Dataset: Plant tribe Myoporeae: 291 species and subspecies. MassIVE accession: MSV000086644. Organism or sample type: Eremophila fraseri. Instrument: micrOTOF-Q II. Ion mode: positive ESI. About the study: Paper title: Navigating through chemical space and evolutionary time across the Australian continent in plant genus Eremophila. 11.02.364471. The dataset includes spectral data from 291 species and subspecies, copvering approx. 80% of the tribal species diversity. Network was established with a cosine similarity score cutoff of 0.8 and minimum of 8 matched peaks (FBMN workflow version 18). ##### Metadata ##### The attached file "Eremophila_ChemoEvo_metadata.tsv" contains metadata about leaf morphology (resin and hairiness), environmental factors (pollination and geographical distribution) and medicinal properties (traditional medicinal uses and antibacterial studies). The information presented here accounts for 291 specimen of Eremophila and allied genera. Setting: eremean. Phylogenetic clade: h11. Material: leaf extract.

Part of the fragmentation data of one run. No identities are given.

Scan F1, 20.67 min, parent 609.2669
mz, relative abundance
609.2698, 100
591.2560, 14
592.2613, 7
531.2460, 2
559.2255, 2
593.2645, 1
532.2870, 1
163.1507, 1
227.1816, 1
576.3206, 1
607.3722, 1
515.2304, 1
577.2311, 1
591.4980, 1

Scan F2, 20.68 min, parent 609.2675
mz, relative abundance
609.2694, 100
591.2589, 11
592.2670, 5
559.2387, 2
531.2345, 2
549.2431, 1
560.2234, 1
532.2237, 1
269.1622, 1
600.7903, 1
275.2556, 1
376.2449, 1
578.2529, 1
445.2525, 1

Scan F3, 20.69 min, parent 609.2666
mz, relative abundance
609.2705, 100
591.2598, 12
592.2675, 4
559.2254, 2
531.2415, 2
593.2911, 1
532.2278, 1
550.2556, 1
607.4417, 1
577.2346, 1
163.1584, 1
543.8746, 1
549.2411, 1
546.9258, 1

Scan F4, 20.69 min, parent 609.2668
mz, relative abundance
609.2689, 100
591.2597, 12
592.2642, 5
531.2407, 2
559.2367, 2
593.2657, 1
549.2495, 1
591.4135, 1
560.2321, 1
550.2562, 1
592.3600, 1
551.2668, 1
521.2482, 1
557.2338, 1

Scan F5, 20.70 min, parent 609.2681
mz, relative abundance
609.2711, 100
591.2624, 11
592.2664, 4
531.2510, 2
559.2302, 1
593.2693, 1
550.2736, 1
515.2433, 1
560.2434, 1
285.2202, 1
591.4931, 1
532.2651, 1
549.2415, 1
574.9443, 1

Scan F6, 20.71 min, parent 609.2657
mz, relative abundance
609.2692, 100
591.2529, 12
592.2603, 4
531.2353, 2
593.2602, 2
550.2542, 2
559.2316, 2
532.2406, 1
135.1193, 1
592.3900, 1
532.3657, 1
531.3144, 1
560.2358, 1
526.6024, 1

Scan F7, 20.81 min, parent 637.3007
mz, relative abundance
637.3048, 100
581.2499, 43
582.2492, 25
582.3391, 15
525.1766, 10
558.2122, 6
583.2312, 5

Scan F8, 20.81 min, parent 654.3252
mz, relative abundance
637.2991, 100
638.3104, 46
581.2318, 17
467.8896, 8
582.2696, 6
352.2220, 5

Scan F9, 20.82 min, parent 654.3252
mz, relative abundance
637.3026, 100
638.3056, 52
581.2418, 24
582.1912, 8
639.3013, 7
582.2478, 6
135.1623, 5
525.1727, 5
137.0920, 4
255.2049, 4
581.4033, 4

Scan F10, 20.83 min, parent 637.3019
mz, relative abundance
637.3079, 100
581.2424, 83
582.2436, 30
525.1776, 10
583.2432, 7
303.2289, 5
393.0856, 5
285.2289, 3
337.0266, 3
584.2696, 3
581.4579, 3

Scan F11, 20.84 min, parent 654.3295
mz, relative abundance
637.3021, 100
638.3101, 46
581.2463, 27
582.2462, 11
638.2348, 7
639.3207, 6
582.3643, 5
583.2830, 4
303.2193, 3
304.2402, 3
209.1657, 2
301.3538, 2
574.3738, 2

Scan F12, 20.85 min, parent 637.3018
mz, relative abundance
637.3062, 100
581.2404, 70
582.2455, 21
583.2468, 9
525.1921, 8
393.0996, 3
526.2119, 3
301.2171, 2
583.4300, 2
619.2646, 2
621.5290, 2
525.2841, 2

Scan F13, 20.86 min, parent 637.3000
mz, relative abundance
637.3036, 100
581.2451, 78
582.2420, 26
525.1814, 14
583.2496, 6
393.0904, 5
525.2916, 3
337.0192, 3
416.6652, 2
107.0816, 2
147.1166, 2
337.2787, 2
581.4734, 2
317.2014, 2

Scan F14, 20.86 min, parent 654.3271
mz, relative abundance
637.3042, 100
638.3069, 47
581.2421, 17
639.3285, 11
582.2464, 9
303.2229, 5
638.5038, 4
301.2239, 3
399.1871, 2
205.1312, 2
127.1144, 2
165.9460, 2

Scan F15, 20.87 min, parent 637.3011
mz, relative abundance
637.3036, 100
581.2394, 99
582.2449, 28
525.1770, 10
303.2501, 7
583.3349, 6
583.2429, 4
526.1844, 4
525.3036, 4
505.0515, 4
393.1065, 3
582.4343, 3
317.2160, 3
243.1931, 3

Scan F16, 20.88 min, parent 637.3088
mz, relative abundance
637.3078, 100
581.2419, 79
582.2473, 32
525.1833, 7
315.2013, 4
393.1265, 4
255.2702, 4
538.2982, 4
583.2568, 4
526.1782, 3
527.1575, 3
258.1474, 3

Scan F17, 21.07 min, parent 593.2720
mz, relative abundance
593.2760, 100
591.2588, 6
287.2308, 3
109.0997, 2

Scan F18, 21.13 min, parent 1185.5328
mz, relative abundance
593.2791, 100
594.2828, 36
596.2559, 10
591.2506, 6
595.2715, 5

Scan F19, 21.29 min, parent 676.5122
mz, relative abundance
623.4651, 100
624.4667, 63
319.2238, 53
337.2386, 22
301.2068, 19
305.2435, 13
320.2310, 12
269.2219, 11
287.2333, 11
625.4445, 11
641.4954, 10
303.2358, 9
338.2547, 8
288.2405, 7

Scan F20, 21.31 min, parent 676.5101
mz, relative abundance
623.4693, 100
624.4689, 53
319.2282, 49
301.2171, 18
320.2247, 16
287.2317, 14
337.2392, 11
625.4774, 11
305.2584, 9
133.1012, 8
283.2080, 7
303.2353, 7
641.4698, 6
273.2185, 5

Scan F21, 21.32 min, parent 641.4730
mz, relative abundance
623.4619, 100
319.2284, 86
624.4719, 52
303.2339, 37
301.2164, 36
121.0996, 27
287.2364, 23
149.1294, 21
302.2238, 20
337.2391, 18
269.2273, 17
161.1334, 17
625.4737, 15
273.2205, 15

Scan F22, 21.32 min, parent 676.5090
mz, relative abundance
623.4658, 100
624.4689, 52
319.2278, 44
320.2290, 15
625.4813, 14
301.2234, 13
337.2393, 12
287.2361, 12
303.2332, 10
641.4725, 9
305.2487, 7
605.4485, 7
165.0922, 5
269.2230, 5

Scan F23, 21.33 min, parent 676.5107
mz, relative abundance
623.4638, 100
319.2272, 59
624.4706, 44
301.2156, 21
337.2378, 14
287.2288, 13
641.4648, 10
305.2391, 10
625.4752, 8
321.2330, 7
642.4679, 7
269.2258, 7
320.2365, 7
283.2098, 7

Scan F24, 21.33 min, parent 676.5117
mz, relative abundance
623.4639, 100
319.2250, 52
624.4702, 38
337.2385, 16
301.2165, 15
641.4849, 14
320.2303, 14
303.2336, 13
625.4754, 10
287.2445, 10
605.4666, 8
321.2385, 8
109.1020, 6
305.2486, 6

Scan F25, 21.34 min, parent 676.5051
mz, relative abundance
623.4646, 100
319.2237, 50
624.4637, 47
641.4731, 18
303.2315, 16
301.2162, 15
625.4619, 13
337.2359, 12
287.2404, 12
321.2393, 11
320.2395, 9
269.2251, 8
605.4536, 8
302.2237, 7

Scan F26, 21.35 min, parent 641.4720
mz, relative abundance
303.2307, 100
623.4699, 46
319.2296, 41
301.2198, 34
624.4846, 32
287.2351, 23
285.2206, 22
163.1470, 20
304.2371, 20
121.1015, 18
109.1000, 15
321.2500, 15
273.2198, 14
257.2281, 13

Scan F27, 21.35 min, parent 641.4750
mz, relative abundance
303.2310, 100
623.4588, 40
301.2127, 39
321.2413, 36
319.2278, 31
641.4792, 30
109.1024, 28
304.2326, 27
285.2233, 23
135.1136, 21
624.4698, 20
161.1313, 16
95.0832, 14
149.1335, 13

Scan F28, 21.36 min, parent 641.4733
mz, relative abundance
303.2316, 100
285.2168, 29
304.2337, 27
641.4689, 22
321.2423, 19
623.4602, 18
319.2285, 17
149.1334, 12
267.2086, 12
201.1639, 11
624.4891, 10
301.2134, 10
107.0852, 10
161.1326, 10

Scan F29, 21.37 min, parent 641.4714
mz, relative abundance
303.2325, 100
304.2331, 22
285.2219, 22
321.2422, 18
641.4776, 14
135.1181, 10
623.4631, 9
319.2265, 9
109.1002, 8
257.2238, 7
123.1165, 6
322.2423, 6
179.1446, 6
201.1677, 6

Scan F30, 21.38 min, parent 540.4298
mz, relative abundance
351.2151, 100
333.2056, 52
315.1996, 25
352.2192, 20
123.1146, 16
297.1867, 15
169.1222, 14
107.0840, 10
334.2128, 9
221.1615, 9
133.1012, 9
353.2414, 8
95.0836, 7
164.1258, 6

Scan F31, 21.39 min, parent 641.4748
mz, relative abundance
303.2324, 100
285.2210, 22
304.2354, 22
321.2401, 19
641.4760, 12
109.0991, 9
201.1674, 9
149.1299, 8
135.1176, 8
267.2165, 7
257.2280, 7
95.0857, 6
623.4624, 6
286.2256, 6

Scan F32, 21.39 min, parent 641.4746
mz, relative abundance
303.2312, 100
285.2212, 27
304.2361, 23
321.2419, 17
641.4784, 16
201.1631, 8
149.1312, 8
257.2238, 8
267.2065, 8
109.1027, 8
135.1165, 6
286.2225, 6
161.1315, 5
123.1169, 5

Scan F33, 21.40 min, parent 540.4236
mz, relative abundance
351.2148, 100
333.2035, 50
315.1919, 28
123.1147, 20
352.2148, 16
334.2043, 13
169.1199, 13
297.1953, 13
269.1896, 8
125.0945, 8
297.2460, 6
312.7641, 6
257.1459, 5
298.2042, 5

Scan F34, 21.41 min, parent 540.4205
mz, relative abundance
351.2155, 100
333.2070, 41
315.1964, 19
352.2215, 18
169.1212, 18
123.1158, 11
334.2084, 10
316.1885, 7
109.0965, 7
269.1866, 6
151.1133, 6
287.2476, 5
251.1704, 5
297.1830, 5

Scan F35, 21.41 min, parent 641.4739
mz, relative abundance
303.2313, 100
285.2203, 25
304.2350, 23
641.4791, 18
321.2422, 17
201.1624, 10
149.1331, 8
267.2117, 7
109.1005, 7
123.1168, 6
257.2268, 6
135.1181, 5
286.2232, 5
121.1023, 5

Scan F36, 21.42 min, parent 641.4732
mz, relative abundance
303.2320, 100
285.2228, 29
304.2365, 22
641.4724, 21
321.2410, 20
201.1636, 10
149.1333, 9
109.1009, 8
267.2132, 8
286.2231, 6
135.1160, 6
257.2259, 6
121.1012, 6
247.1691, 6

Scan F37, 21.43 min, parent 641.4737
mz, relative abundance
303.2337, 100
285.2206, 24
304.2356, 23
641.4781, 22
321.2418, 19
149.1328, 10
267.2098, 10
201.1651, 8
135.1176, 7
109.1006, 7
247.1664, 6
123.1181, 6
286.2211, 6
257.2279, 5

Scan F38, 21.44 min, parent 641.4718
mz, relative abundance
303.2315, 100
285.2221, 28
641.4772, 24
304.2367, 23
321.2433, 16
201.1616, 13
149.1320, 10
267.2133, 8
135.1176, 8
257.2268, 7
95.0864, 7
322.2502, 7
286.2243, 7
109.1010, 7

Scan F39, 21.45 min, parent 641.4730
mz, relative abundance
303.2313, 100
641.4730, 25
304.2339, 21
285.2209, 21
321.2436, 15
201.1624, 9
149.1330, 9
267.2122, 7
135.1150, 7
109.0997, 6
161.1350, 5
257.2238, 5
179.1407, 5
121.1014, 5

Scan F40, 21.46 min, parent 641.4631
mz, relative abundance
303.2322, 100
285.2219, 24
304.2338, 23
321.2448, 17
201.1660, 8
149.1298, 8
109.1012, 8
286.2242, 7
267.2122, 7
135.1181, 7
161.1322, 6
247.1743, 5
123.1160, 5
163.1481, 5

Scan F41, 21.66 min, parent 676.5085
mz, relative abundance
623.4657, 100
319.2292, 48
624.4661, 36
337.2361, 18
320.2414, 16
301.2157, 14
303.2327, 14
641.4754, 11
625.4871, 11
642.4869, 10
321.2363, 10
605.4440, 8
274.2205, 8
149.1303, 8

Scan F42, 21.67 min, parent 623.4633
mz, relative abundance
303.2300, 100
304.2364, 26
623.4617, 25
109.0988, 21
285.2272, 18
149.1339, 17
201.1643, 16
267.2087, 14
207.1360, 12
135.1219, 12
161.1340, 11
121.1032, 10
137.1290, 10
221.1492, 10

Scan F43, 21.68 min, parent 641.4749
mz, relative abundance
303.2296, 100
623.4668, 31
321.2412, 31
285.2242, 22
319.2381, 15
304.2350, 14
624.4675, 13
267.2156, 12
163.1470, 12
287.2394, 10
641.4736, 10
201.1666, 9
301.2178, 9
109.0987, 9

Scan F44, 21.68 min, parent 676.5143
mz, relative abundance
623.4639, 100
624.4655, 47
319.2275, 33
303.2289, 22
641.4768, 21
337.2392, 18
625.4588, 13
301.2124, 12
642.4808, 10
269.2271, 9
304.2302, 9
305.2525, 9
641.5882, 9
123.1125, 9

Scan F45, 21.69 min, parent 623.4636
mz, relative abundance
303.2308, 100
623.4594, 34
285.2203, 31
149.1314, 20
135.1148, 19
267.2096, 17
109.1005, 16
201.1658, 15
147.1161, 14
137.1317, 14
179.1412, 13
304.2336, 13
163.1439, 12
95.0850, 11

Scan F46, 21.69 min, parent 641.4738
mz, relative abundance
303.2304, 100
304.2357, 25
285.2206, 25
321.2446, 25
623.4622, 23
641.4661, 20
135.1161, 13
109.1006, 12
267.2128, 12
286.2234, 9
319.2289, 9
624.4647, 8
95.0868, 8
107.0849, 8

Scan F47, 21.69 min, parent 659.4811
mz, relative abundance
303.2352, 100
623.4687, 61
321.2410, 28
624.4704, 27
285.2285, 25
304.2341, 15
322.2432, 14
109.1002, 8
121.1014, 6
625.4796, 6
267.2154, 6
219.1872, 5
95.0851, 5
221.1543, 5

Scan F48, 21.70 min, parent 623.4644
mz, relative abundance
303.2304, 100
623.4650, 51
285.2214, 33
304.2346, 26
201.1651, 19
109.1036, 18
163.1468, 15
149.1315, 14
123.1177, 14
95.0840, 13
161.1349, 13
121.0994, 11
135.1157, 10
267.2104, 10

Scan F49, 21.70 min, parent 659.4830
mz, relative abundance
303.2302, 100
623.4600, 71
321.2400, 39
624.4652, 33
304.2338, 20
285.2211, 18
286.2190, 12
322.2491, 9
267.2096, 9
201.1678, 8
305.2530, 7
135.1170, 7
147.1169, 6
163.1341, 6

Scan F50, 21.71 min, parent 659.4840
mz, relative abundance
303.2318, 100
623.4691, 60
321.2402, 27
624.4747, 24
285.2177, 22
304.2356, 21
322.2518, 12
267.2089, 11
109.1029, 10
203.1827, 6
625.4735, 6
201.1653, 6
257.2229, 6
305.2374, 5

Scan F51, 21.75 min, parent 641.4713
mz, relative abundance
303.2319, 100
321.2410, 22
304.2341, 21
285.2199, 20
641.4742, 13
201.1601, 10
623.4687, 8
149.1310, 8
109.1000, 7
267.2111, 7
163.1489, 7
247.1666, 6
95.0871, 6
135.1148, 5

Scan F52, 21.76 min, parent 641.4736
mz, relative abundance
303.2312, 100
285.2204, 35
304.2362, 20
641.4678, 19
321.2422, 17
109.1014, 10
267.2113, 10
623.4585, 10
161.1301, 8
201.1648, 7
149.1324, 7
135.1167, 6
322.2438, 6
81.0702, 6

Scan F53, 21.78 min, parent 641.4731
mz, relative abundance
303.2312, 100
285.2224, 22
304.2359, 21
641.4723, 20
321.2421, 17
201.1642, 10
267.2106, 9
247.1721, 8
109.1025, 7
623.4613, 7
149.1307, 7
179.1422, 6
137.1330, 6
163.1447, 5

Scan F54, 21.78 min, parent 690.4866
mz, relative abundance
655.4545, 100
656.4730, 51
335.2192, 27
351.2137, 21
95.0832, 18
303.2323, 18
304.2246, 13
336.2186, 10
353.2224, 10
657.4783, 9
151.1485, 9
285.2222, 8
177.1618, 8
352.2118, 8

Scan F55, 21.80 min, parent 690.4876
mz, relative abundance
655.4530, 100
656.4518, 34
335.2206, 24
351.2181, 15
303.2306, 14
317.2097, 13
336.2256, 9
657.4689, 9
353.2298, 7
285.2194, 6
333.2132, 5
95.0905, 5
201.1624, 4
179.1547, 4

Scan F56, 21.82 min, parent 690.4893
mz, relative abundance
655.4569, 100
656.4570, 43
335.2234, 30
303.2312, 15
351.2159, 13
317.2139, 12
657.4711, 9
352.2186, 9
285.2154, 8
151.1462, 8
321.2423, 7
318.2085, 7
304.2289, 6
175.1523, 6

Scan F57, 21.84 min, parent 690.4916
mz, relative abundance
655.4545, 100
656.4622, 38
335.2239, 27
303.2337, 17
657.4579, 9
317.2117, 8
353.2329, 8
321.2430, 7
336.2313, 6
351.2196, 5
151.1471, 5
304.2285, 4
352.2145, 4
285.2190, 3

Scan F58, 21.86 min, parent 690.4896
mz, relative abundance
655.4562, 100
656.4622, 43
335.2205, 34
303.2316, 25
657.4594, 14
353.2311, 12
317.2105, 10
285.2178, 6
351.2216, 5
321.2480, 5
336.2280, 5
304.2471, 5
285.2508, 4
201.1659, 3

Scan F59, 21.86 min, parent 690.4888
mz, relative abundance
655.4572, 100
656.4575, 44
335.2220, 23
303.2319, 20
657.4604, 11
353.2291, 11
317.2079, 10
336.2258, 8
151.1461, 7
321.2407, 6
285.2171, 5
351.2166, 4
286.2219, 3
354.2275, 3

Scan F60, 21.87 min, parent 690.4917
mz, relative abundance
655.4517, 100
656.4641, 36
335.2198, 26
303.2311, 19
353.2366, 14
657.4645, 12
317.2107, 10
285.2179, 7
95.0857, 7
336.2215, 6
321.2473, 6
151.1494, 5
304.2313, 5
201.1607, 4
